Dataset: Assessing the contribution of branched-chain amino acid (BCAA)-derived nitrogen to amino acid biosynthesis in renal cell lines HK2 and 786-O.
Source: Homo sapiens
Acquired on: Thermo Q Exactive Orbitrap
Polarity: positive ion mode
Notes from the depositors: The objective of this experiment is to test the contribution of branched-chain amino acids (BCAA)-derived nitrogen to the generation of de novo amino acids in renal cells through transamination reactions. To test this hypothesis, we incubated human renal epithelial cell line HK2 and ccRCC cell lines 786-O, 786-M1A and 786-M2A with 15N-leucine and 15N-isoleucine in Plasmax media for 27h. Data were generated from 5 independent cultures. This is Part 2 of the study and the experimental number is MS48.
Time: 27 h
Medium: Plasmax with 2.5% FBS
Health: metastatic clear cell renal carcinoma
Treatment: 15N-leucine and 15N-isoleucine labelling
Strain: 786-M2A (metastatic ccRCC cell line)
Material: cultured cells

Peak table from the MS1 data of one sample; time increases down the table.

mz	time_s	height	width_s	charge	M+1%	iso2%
534.759	1067	1.5e5	10	-	-	-
444.768	1067	1.2e5	5	-	-	-
390.800	1067	1.2e5	12	-	-	-
338.805	1067	1.1e5	5	-	-	-
164.897	1067	8.9e4	13	-	-	-
202.891	1068	6.6e5	13	-	-	-
216.867	1068	5.4e5	13	-	-	-
324.829	1068	2.2e5	9	-	-	-
472.785	1068	2.0e5	12	-	-	-
300.840	1068	1.8e5	14	-	-	-
340.832	1068	1.5e5	10	-	-	-
258.887	1068	1.3e5	10	-	-	-
404.776	1068	1.1e5	5	-	-	-
510.740	1068	1.1e5	6	-	-	-
406.804	1068	8.7e4	10	-	-	-
218.895	1069	7.7e5	21	-	-	-
284.866	1069	5.1e5	18	-	-	-
228.006	1069	4.3e5	60	-	-	-
144.921	1069	4.1e5	13	-	-	-
96.927	1069	3.6e5	14	-	-	-
180.903	1069	2.2e5	19	-	-	-
298.812	1069	2.0e5	10	-	-	-
260.856	1069	1.5e5	15	-	-	-
218.865	1069	1.4e5	14	-	-	-
382.794	1069	1.1e5	7	-	-	-
286.873	1069	9.1e4	10	-	-	-
194.876	1069	8.5e4	13	-	-	-
352.983	1069	8.4e4	42	-	-	-
364.963	1071	4.9e5	30	-	-	-
368.818	1071	1.3e5	8	-	-	-
160.894	1071	1.2e5	10	-	-	-
177.976	1071	9.4e4	52	-	-	-
366.960	1072	4.7e5	31	-	-	-
178.902	1072	3.3e5	19	-	-	-
234.869	1072	1.7e5	14	-	-	-
128.993	1072	1.0e5	10	-	-	-
144.975	1072	1.0e5	8	-	-	-
152.923	1072	9.5e4	15	-	-	-
112.931	1072	9.5e4	19	-	-	-
368.957	1073	2.0e5	24	-	-	-
120.972	1073	1.0e5	18	-	-	-
255.062	1073	8.7e4	17	-	-	-
156.945	1073	8.4e4	15	-	-	-
257.135	1075	9.1e4	50	-	-	-
219.929	1076	1.5e5	19	-	-	-
288.006	1076	1.3e5	20	-	-	-
218.186	1076	1.1e5	59	-	-	-
243.980	1077	8.4e5	24	-	-	-
232.040	1077	6.3e5	73	-	-	-
245.978	1077	1.3e5	22	-	-	-
277.094	1078	5.6e5	36	1	12	7
198.922	1078	2.8e5	22	-	-	-
429.238	1078	8.3e4	63	-	-	-
96.957	1081	3.1e5	68	-	-	-
98.984	1082	7.4e5	19	-	-	-
332.161	1082	1.8e5	59	-	-	-
272.032	1084	1.7e5	55	-	-	-
326.208	1084	1.3e5	74	-	-	-
179.010	1087	9.4e4	55	-	-	-
89.107	1092	4.7e5	83	-	-	-
147.983	1092	1.4e5	174	-	-	-
182.948	1092	1.0e5	56	-	-	-
709.931	1097	8.9e4	19	-	-	-
388.225	1099	1.2e5	66	-	-	-
122.006	1099	1.1e5	52	-	-	-
184.072	1100	1.2e5	160	-	-	-
105.953	1100	1.2e5	88	-	-	-
160.180	1103	2.7e5	213	-	-	-
707.077	1104	9.7e4	27	-	-	-
618.818	1104	8.4e4	43	-	-	-
98.984	1105	8.5e5	29	-	-	-
150.037	1118	8.4e4	170	-	-	-
414.848	1120	9.8e4	102	-	-	-
199.179	1120	9.5e4	69	-	-	-
710.930	1122	1.0e5	17	-	-	-
124.041	1124	8.8e4	54	-	-	-
710.501	1126	8.7e4	10	-	-	-
618.693	1128	9.8e4	15	2	101	-
212.064	1128	9.1e4	49	-	-	-
158.165	1131	3.2e5	67	-	-	-
618.818	1132	1.1e5	12	-	-	-
619.069	1132	1.1e5	39	-	-	-
327.024	1132	8.6e4	95	-	-	-
709.789	1132	8.5e4	9	-	-	-
98.984	1133	8.9e5	26	-	-	-
388.252	1133	8.6e4	32	-	-	-
209.068	1135	8.9e4	79	-	-	-
710.217	1141	9.7e4	9	-	-	-
308.090	1141	8.7e4	118	-	-	-
98.984	1142	7.8e5	5	-	-	-
203.222	1145	2.2e5	204	-	-	-
139.050	1145	1.5e5	219	-	-	-
618.692	1145	1.4e5	8	2	62	-
236.148	1145	1.0e5	170	-	-	-
244.153	1146	9.7e4	215	-	-	-
141.090	1149	1.7e5	295	-	-	-
98.984	1150	8.9e5	14	-	-	-
212.084	1150	1.9e5	95	-	-	-
134.081	1150	1.0e5	122	-	-	-
174.112	1150	1.0e5	254	-	-	-
